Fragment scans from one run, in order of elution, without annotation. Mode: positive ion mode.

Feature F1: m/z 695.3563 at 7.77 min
[184.076,154]
[325.296,120]
[357.045,84]
[429.308,89]
[435.073,107]
[475.366,81]
[518.631,155]
[592.381,380]
[595.589,187]
[596.895,83]
[635.482,271]
[636.375,78]
[637.323,447]
[638.366,242]
[657.088,677]
[659.458,999]
[660.645,506]
[661.657,164]
[677.632,268]
[678.400,176]
[686.475,556]
[687.430,115]

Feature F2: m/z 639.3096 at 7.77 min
[337.024,34]
[338.027,31]
[339.029,24]
[393.087,52]
[394.090,90]
[395.092,70]
[470.122,24]
[471.124,31]
[525.179,32]
[526.184,176]
[527.186,311]
[581.245,27]
[582.246,332]
[583.249,999]
[639.312,149]

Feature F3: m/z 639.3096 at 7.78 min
[526.161,31]
[581.362,139]
[582.237,999]
[583.113,466]

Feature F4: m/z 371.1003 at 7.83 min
[149.045,67]
[266.999,994]
[268.978,48]
[281.051,129]
[285.009,999]
[299.062,56]
[339.038,48]
[355.070,982]

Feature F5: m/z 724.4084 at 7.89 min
[325.270,111]
[326.347,99]
[398.302,41]
[593.493,39]
[637.362,251]
[638.305,999]
[639.401,59]
[659.290,79]
[660.441,46]
[663.145,97]
[664.583,72]
[665.583,89]
[666.562,54]
[678.522,31]
[679.397,34]
[687.887,82]
[688.504,72]
[694.389,53]
[705.534,69]
[706.528,274]
[707.659,140]
[712.616,47]

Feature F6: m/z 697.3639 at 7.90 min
[151.863,360]
[219.904,348]
[273.099,358]
[274.950,424]
[295.697,439]
[325.211,999]
[525.154,390]
[611.952,395]
[659.289,741]

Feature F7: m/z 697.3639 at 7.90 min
[170.020,35]
[184.046,107]
[325.186,265]
[416.091,71]
[417.117,36]
[612.536,38]
[636.495,147]
[637.389,999]
[638.577,166]
[639.404,461]
[641.033,124]
[648.069,45]
[653.424,45]
[655.259,115]
[659.268,420]
[660.372,174]
[674.414,41]
[678.500,112]
[679.486,137]
[680.478,133]
[684.188,59]
[688.395,177]

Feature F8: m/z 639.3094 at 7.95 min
[337.023,35]
[338.027,28]
[339.028,27]
[393.088,44]
[394.089,88]
[395.091,79]
[471.124,28]
[526.183,167]
[527.186,336]
[582.245,261]
[583.248,999]
[639.312,173]

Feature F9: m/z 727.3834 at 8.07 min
[128.954,31]
[184.073,30]
[369.182,140]
[557.207,55]
[610.322,55]
[611.329,45]
[613.268,401]
[614.271,87]
[669.330,999]
[670.335,200]
[727.385,270]

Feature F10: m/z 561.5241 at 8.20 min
[198.149,25]
[245.242,45]
[246.231,65]
[247.286,41]
[263.214,79]
[264.280,159]
[265.246,68]
[280.248,479]
[281.218,999]
[282.223,535]
[420.942,20]
[542.327,30]
[543.455,72]

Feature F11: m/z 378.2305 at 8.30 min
[98.975,31]
[318.210,999]
[336.221,132]
[378.232,516]

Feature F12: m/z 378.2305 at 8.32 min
[318.209,999]
[319.143,27]
[336.185,45]
[378.228,331]

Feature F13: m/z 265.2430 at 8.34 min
[95.085,39]
[100.923,26]
[139.915,26]
[218.851,27]
[247.231,37]
[265.243,999]

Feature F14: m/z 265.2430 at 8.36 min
[81.088,48]
[95.112,88]
[110.149,80]
[123.132,71]
[124.161,70]
[134.175,32]
[135.154,53]
[136.141,45]
[138.166,65]
[149.135,65]
[150.140,101]
[151.189,55]
[153.200,42]
[162.162,34]
[164.203,49]
[166.217,74]
[167.178,32]
[190.237,38]
[206.239,79]
[245.276,95]
[246.246,399]
[247.237,999]

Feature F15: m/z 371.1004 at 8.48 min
[149.045,69]
[266.999,988]
[268.978,40]
[281.051,140]
[285.009,967]
[299.061,60]
[339.038,41]
[355.070,999]

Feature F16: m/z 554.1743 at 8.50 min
[95.079,275]
[139.973,314]
[171.123,332]
[201.075,342]
[255.231,999]
[316.851,302]
[464.485,322]
[484.333,294]

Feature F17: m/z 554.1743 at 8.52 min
[255.231,58]
[274.871,102]
[302.219,57]
[354.978,47]
[371.066,999]
[463.057,57]
[469.007,243]
[470.036,57]
[472.026,74]
[480.189,82]
[481.391,70]
[491.078,146]
[494.003,474]
[495.109,122]
[496.183,259]
[497.252,49]
[509.510,61]
[518.014,157]
[519.181,182]
[536.089,225]
[537.309,487]
[546.004,81]

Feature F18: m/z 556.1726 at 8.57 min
[133.085,999]
[134.050,874]
[177.111,831]
[187.017,665]
[291.209,667]
[374.897,716]
[518.067,758]

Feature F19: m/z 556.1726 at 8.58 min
[177.115,69]
[265.163,45]
[276.911,59]
[371.236,406]
[372.137,199]
[373.152,748]
[415.469,46]
[471.205,122]
[473.938,73]
[487.284,51]
[496.269,96]
[497.573,78]
[498.603,112]
[511.780,58]
[518.240,54]
[519.398,94]
[520.443,83]
[521.215,130]
[537.249,369]
[538.378,551]
[539.387,999]
[547.366,69]

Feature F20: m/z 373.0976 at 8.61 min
[266.999,88]
[267.999,61]
[268.996,412]
[270.977,22]
[283.049,52]
[283.263,999]
[284.266,197]
[285.009,102]
[286.010,66]
[287.007,429]
[301.060,29]
[357.067,592]

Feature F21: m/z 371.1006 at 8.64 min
[149.045,69]
[266.999,982]
[268.978,46]
[281.051,142]
[285.009,947]
[299.062,54]
[339.038,48]
[355.070,999]

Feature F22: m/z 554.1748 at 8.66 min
[371.090,999]
[494.523,25]
[503.256,20]
[519.159,164]
[536.440,82]
[537.340,157]

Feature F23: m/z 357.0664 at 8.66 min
[91.057,11]
[266.999,305]
[267.999,527]
[268.996,435]
[269.978,22]
[270.975,14]
[285.010,284]
[286.010,526]
[287.007,461]
[340.038,33]
[341.036,29]
[357.067,999]

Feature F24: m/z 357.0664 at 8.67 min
[266.948,463]
[267.979,999]
[268.998,907]
[270.029,72]
[271.037,69]
[285.055,90]
[286.014,162]
[286.988,199]
[339.372,26]
[340.031,63]
[341.165,70]

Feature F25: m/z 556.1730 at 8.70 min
[283.206,57]
[290.243,50]
[299.236,59]
[299.957,137]
[301.251,58]
[313.308,94]
[371.202,524]
[373.012,999]
[377.288,54]
[452.179,53]
[465.434,55]
[474.819,66]
[496.284,125]
[497.374,324]
[499.273,61]
[511.875,123]
[521.135,223]
[523.376,59]
[537.532,171]
[538.516,809]
[539.522,561]
[547.297,203]

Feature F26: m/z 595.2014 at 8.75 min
[104.107,346]
[108.003,233]
[124.010,206]
[128.953,357]
[184.073,727]
[186.022,402]
[218.963,212]
[225.168,204]
[226.054,218]
[254.085,214]
[256.845,205]
[293.126,223]
[317.809,208]
[338.178,999]
[339.183,340]
[483.514,212]
[528.106,194]
[535.301,200]
[564.003,302]
[572.103,224]
[574.999,209]
[580.035,280]

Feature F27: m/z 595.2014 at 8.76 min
[315.820,61]
[317.117,83]
[337.352,89]
[338.118,999]
[339.182,245]
[405.427,74]
[477.167,58]
[510.037,72]
[511.166,82]
[513.022,142]
[535.285,368]
[536.364,75]
[537.263,191]
[538.361,57]
[539.330,51]
[553.409,72]
[554.443,56]
[558.674,95]
[559.478,180]
[576.453,157]
[577.438,865]
[578.498,128]

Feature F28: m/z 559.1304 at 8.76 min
[133.086,26]
[177.112,9]
[301.210,7]
[302.233,14]
[313.120,25]
[314.123,31]
[317.209,7]
[320.243,11]
[499.279,11]
[541.457,8]
[559.130,999]

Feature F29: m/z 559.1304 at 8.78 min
[280.308,28]
[302.376,25]
[313.268,32]
[314.199,55]
[317.157,30]
[416.317,27]
[417.405,34]
[477.304,39]
[498.404,27]
[499.315,47]
[500.334,47]
[501.290,75]
[502.328,24]
[503.209,58]
[522.434,31]
[523.497,133]
[524.554,44]
[540.594,114]
[541.459,466]
[542.486,226]
[550.030,999]
[550.971,70]

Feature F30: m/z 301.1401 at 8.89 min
[245.078,13]
[301.141,999]

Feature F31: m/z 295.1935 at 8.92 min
[99.063,34]
[101.135,33]
[111.052,46]
[138.971,39]
[149.180,29]
[153.098,46]
[161.081,39]
[163.062,27]
[171.221,34]
[177.116,28]
[179.213,26]
[189.236,45]
[196.236,45]
[213.226,53]
[235.200,46]
[245.153,182]
[249.279,56]
[253.290,37]
[259.243,117]
[263.321,759]
[277.203,999]
[278.225,344]

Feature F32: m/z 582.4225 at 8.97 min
[104.107,615]
[184.073,541]
[195.116,60]
[205.064,63]
[283.263,999]
[283.995,65]
[284.015,103]
[293.760,56]
[298.012,100]
[299.684,67]
[327.219,57]
[333.254,65]
[345.661,60]
[362.872,67]
[393.087,107]
[394.092,91]
[495.294,59]
[524.370,307]
[526.182,161]
[526.259,209]
[539.121,72]
[547.936,71]

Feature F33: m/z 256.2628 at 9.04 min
[57.012,10]
[72.049,8]
[74.105,16]
[88.081,204]
[97.116,12]
[100.089,26]
[102.083,177]
[114.124,11]
[116.079,84]
[130.161,28]
[144.168,25]
[149.080,9]
[158.165,29]
[163.134,9]
[172.205,30]
[195.148,7]
[219.222,8]
[237.278,5]
[256.261,999]

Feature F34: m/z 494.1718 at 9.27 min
[277.219,89]
[283.177,59]
[295.281,149]
[304.375,74]
[309.286,156]
[325.237,129]
[381.332,59]
[409.179,322]
[421.257,117]
[434.225,144]
[435.267,106]
[436.315,103]
[437.314,90]
[439.341,59]
[445.055,999]
[448.186,74]
[449.175,103]
[457.422,127]
[459.271,81]
[475.428,339]
[476.337,653]
[477.282,888]

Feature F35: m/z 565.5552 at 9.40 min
[247.303,21]
[248.275,21]
[266.298,47]
[267.228,24]
[282.287,572]
[283.304,999]
[284.261,582]
[509.262,31]

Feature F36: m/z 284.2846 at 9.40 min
[150.150,28]
[152.184,21]
[164.165,29]
[171.171,20]
[178.147,27]
[185.218,24]
[199.200,26]
[213.203,26]
[227.199,25]
[248.273,629]
[249.208,29]
[265.332,42]
[266.265,999]
[267.204,41]

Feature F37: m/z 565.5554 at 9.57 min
[248.268,21]
[265.261,21]
[266.326,38]
[267.317,21]
[282.273,569]
[283.323,999]
[284.297,519]

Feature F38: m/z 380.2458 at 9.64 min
[98.975,75]
[320.226,645]
[338.236,137]
[380.247,999]

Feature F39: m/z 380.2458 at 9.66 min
[320.226,999]
[321.112,69]
[323.281,45]
[338.216,63]
[362.183,133]
[363.340,50]
[380.249,981]

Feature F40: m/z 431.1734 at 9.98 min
[129.006,39]
[160.971,772]
[179.011,184]
[209.026,40]
[225.003,383]
[243.114,49]
[255.021,58]
[279.121,44]
[311.263,575]
[312.360,118]
[318.991,459]
[320.831,183]
[335.174,169]
[341.073,53]
[342.058,53]
[342.962,413]
[357.174,36]
[371.296,38]
[375.098,999]
[412.340,35]
[413.255,147]
[415.201,35]

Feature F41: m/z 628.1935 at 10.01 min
[207.034,69]
[223.169,309]
[225.085,49]
[297.066,66]
[311.359,53]
[355.005,263]
[371.098,999]
[371.889,67]
[415.208,211]
[445.154,319]
[495.393,43]
[510.354,67]
[543.043,237]
[546.250,82]
[568.307,98]
[582.088,36]
[583.635,61]
[592.377,178]
[593.206,455]
[609.803,140]
[610.812,223]
[611.563,237]

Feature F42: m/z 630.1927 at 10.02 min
[223.156,373]
[224.161,167]
[225.119,122]
[264.278,126]
[355.164,268]
[356.216,189]
[357.122,185]
[371.217,456]
[372.189,395]
[373.146,722]
[447.156,408]
[510.389,400]
[545.015,210]
[569.398,134]
[570.315,211]
[571.807,143]
[585.737,123]
[594.262,158]
[595.348,850]
[611.701,407]
[612.699,999]
[613.558,291]

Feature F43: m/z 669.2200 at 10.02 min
[128.953,688]
[216.925,458]
[224.094,353]
[307.131,639]
[325.142,973]
[369.128,909]
[387.143,753]
[400.698,333]
[410.056,344]
[416.147,397]
[455.810,354]
[463.264,534]
[498.952,423]
[613.268,482]
[633.099,362]
[651.388,999]
[654.060,771]

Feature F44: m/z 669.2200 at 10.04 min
[279.008,31]
[296.310,35]
[298.301,54]
[354.419,47]
[369.144,66]
[387.276,58]
[389.318,41]
[447.063,80]
[463.287,67]
[511.273,34]
[584.069,125]
[584.916,36]
[587.332,75]
[609.398,143]
[611.320,318]
[613.315,117]
[625.015,96]
[629.336,32]
[633.249,40]
[651.432,999]
[652.489,107]
[660.122,39]

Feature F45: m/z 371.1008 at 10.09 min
[149.045,78]
[266.999,949]
[268.978,46]
[281.051,134]
[285.010,966]
[299.062,54]
[339.039,49]
[355.070,999]

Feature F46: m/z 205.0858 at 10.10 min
[121.101,447]
[150.091,334]
[158.979,351]
[164.919,802]
[194.087,281]
[205.086,999]

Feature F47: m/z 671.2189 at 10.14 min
[387.106,165]
[388.253,89]
[391.333,98]
[449.021,587]
[463.294,101]
[464.359,145]
[574.352,104]
[579.471,217]
[595.539,113]
[610.508,133]
[611.403,178]
[612.705,132]
[615.278,123]
[625.850,107]
[627.205,257]
[629.290,98]
[635.279,194]
[650.715,174]
[652.449,816]
[653.426,999]
[654.358,207]
[655.059,88]

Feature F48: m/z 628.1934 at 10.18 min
[207.047,73]
[223.086,413]
[225.160,75]
[241.047,34]
[355.141,174]
[356.144,23]
[371.096,999]
[389.178,45]
[392.951,21]
[415.190,64]
[445.106,300]
[557.399,20]
[565.101,34]
[567.701,20]
[570.394,45]
[591.144,39]
[593.176,622]
[607.945,29]
[609.824,27]
[610.512,69]
[611.216,132]

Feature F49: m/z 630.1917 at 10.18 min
[207.028,151]
[223.146,840]
[224.120,259]
[225.049,107]
[241.180,100]
[355.304,302]
[356.974,400]
[371.268,558]
[372.234,487]
[373.224,999]
[391.255,95]
[416.406,70]
[431.287,153]
[445.349,139]
[447.325,272]
[544.966,300]
[572.208,114]
[587.017,132]
[594.186,73]
[595.214,634]
[612.426,486]
[613.263,53]

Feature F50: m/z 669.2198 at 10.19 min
[295.139,85]
[298.335,36]
[387.241,39]
[463.357,55]
[517.225,21]
[571.297,27]
[582.377,82]
[584.322,80]
[610.595,29]
[611.373,65]
[613.331,44]
[624.901,24]
[651.406,999]

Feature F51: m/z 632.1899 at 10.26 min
[193.149,155]
[208.048,158]
[251.213,222]
[351.082,161]
[397.293,166]
[444.541,152]
[478.344,199]
[483.814,166]
[489.333,282]
[512.402,220]
[514.869,263]
[526.538,209]
[527.202,180]
[547.093,999]
[572.113,771]
[574.161,874]
[589.210,171]
[596.156,238]
[597.244,535]
[613.531,962]
[614.517,606]
[615.314,305]

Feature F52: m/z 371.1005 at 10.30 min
[128.954,77]
[133.085,28]
[135.117,44]
[147.117,31]
[148.120,28]
[149.044,41]
[149.133,26]
[161.132,49]
[162.135,25]
[175.147,31]
[244.215,29]
[248.249,24]
[260.245,31]
[266.999,999]
[268.977,52]
[281.051,126]
[285.010,889]
[299.062,59]
[310.311,78]
[334.242,41]
[339.039,36]
[355.070,952]

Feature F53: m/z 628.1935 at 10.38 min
[184.132,83]
[301.028,67]
[309.236,64]
[347.070,207]
[371.098,232]
[415.281,599]
[487.823,76]
[543.094,553]
[545.875,209]
[561.437,80]
[565.047,66]
[567.205,86]
[568.295,333]
[569.393,233]
[570.069,265]
[570.970,143]
[583.773,100]
[585.413,73]
[609.594,194]
[610.412,747]
[611.513,999]
[619.451,115]

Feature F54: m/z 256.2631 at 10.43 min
[74.073,107]
[88.078,229]
[116.110,183]
[123.105,168]
[137.073,254]
[143.951,134]
[150.198,154]
[153.200,97]
[168.119,82]
[174.167,173]
[178.092,76]
[179.215,119]
[184.948,120]
[196.050,288]
[197.193,343]
[200.194,112]
[208.023,99]
[214.131,149]
[214.992,244]
[229.843,124]
[238.235,948]
[239.234,999]

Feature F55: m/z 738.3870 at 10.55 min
[229.086,22]
[548.245,885]
[653.325,20]
[680.453,22]
[695.240,28]
[719.650,19]
[720.603,31]
[721.571,31]
[738.380,999]

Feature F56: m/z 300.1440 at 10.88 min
[93.111,84]
[106.045,69]
[138.113,60]
[168.061,246]
[185.217,91]
[189.206,49]
[194.166,119]
[211.082,70]
[226.115,67]
[229.245,128]
[230.148,42]
[240.146,459]
[241.035,49]
[242.123,43]
[244.214,48]
[254.280,132]
[255.870,91]
[263.938,45]
[265.193,76]
[281.168,422]
[282.187,999]
[283.201,764]

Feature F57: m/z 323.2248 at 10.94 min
[177.191,7]
[249.220,7]
[263.233,13]
[265.224,5]
[277.108,6]
[281.073,44]
[281.995,7]
[287.189,14]
[299.137,6]
[304.324,12]
[305.280,104]
[306.337,17]
[323.221,999]

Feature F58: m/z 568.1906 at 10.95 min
[133.085,33]
[147.066,104]
[149.046,54]
[221.138,34]
[223.063,282]
[237.079,698]
[266.999,135]
[281.051,621]
[285.009,111]
[297.082,46]
[299.061,228]
[311.099,47]
[326.967,51]
[341.019,109]
[344.228,37]
[344.980,44]
[353.781,35]
[355.070,999]
[359.030,44]
[371.100,63]
[415.037,131]
[519.123,38]

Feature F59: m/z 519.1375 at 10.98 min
[147.065,290]
[149.045,448]
[167.056,24]
[221.084,148]
[223.063,66]
[225.042,25]
[239.094,35]
[262.254,28]
[280.264,28]
[281.051,999]
[299.062,464]
[326.966,229]
[341.017,130]
[344.976,186]
[359.028,68]
[415.036,193]
[459.138,25]
[500.481,46]

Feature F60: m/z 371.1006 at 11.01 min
[149.045,68]
[266.999,984]
[268.979,42]
[281.051,135]
[285.010,947]
[299.062,50]
[339.038,41]
[355.070,999]

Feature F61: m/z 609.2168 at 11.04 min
[113.148,31]
[178.830,29]
[242.095,37]
[309.276,45]
[323.225,817]
[324.229,999]
[325.234,96]
[341.236,145]
[342.239,84]
[349.666,30]

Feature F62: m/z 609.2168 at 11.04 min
[301.083,40]
[302.080,29]
[302.900,32]
[323.217,988]
[324.188,999]
[325.251,171]
[341.187,81]
[342.208,99]
[471.478,40]
[523.506,31]
[524.142,81]
[527.191,84]
[534.964,39]
[537.583,41]
[548.296,36]
[549.300,94]
[551.180,161]
[552.376,30]
[573.324,60]
[590.279,32]
[591.341,404]
[592.470,129]

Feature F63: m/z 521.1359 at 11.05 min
[281.025,199]
[282.065,92]
[283.052,258]
[299.061,45]
[300.014,22]
[301.040,52]
[417.031,25]
[502.512,51]
[503.452,35]
[505.072,999]

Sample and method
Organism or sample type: Homo sapiens
This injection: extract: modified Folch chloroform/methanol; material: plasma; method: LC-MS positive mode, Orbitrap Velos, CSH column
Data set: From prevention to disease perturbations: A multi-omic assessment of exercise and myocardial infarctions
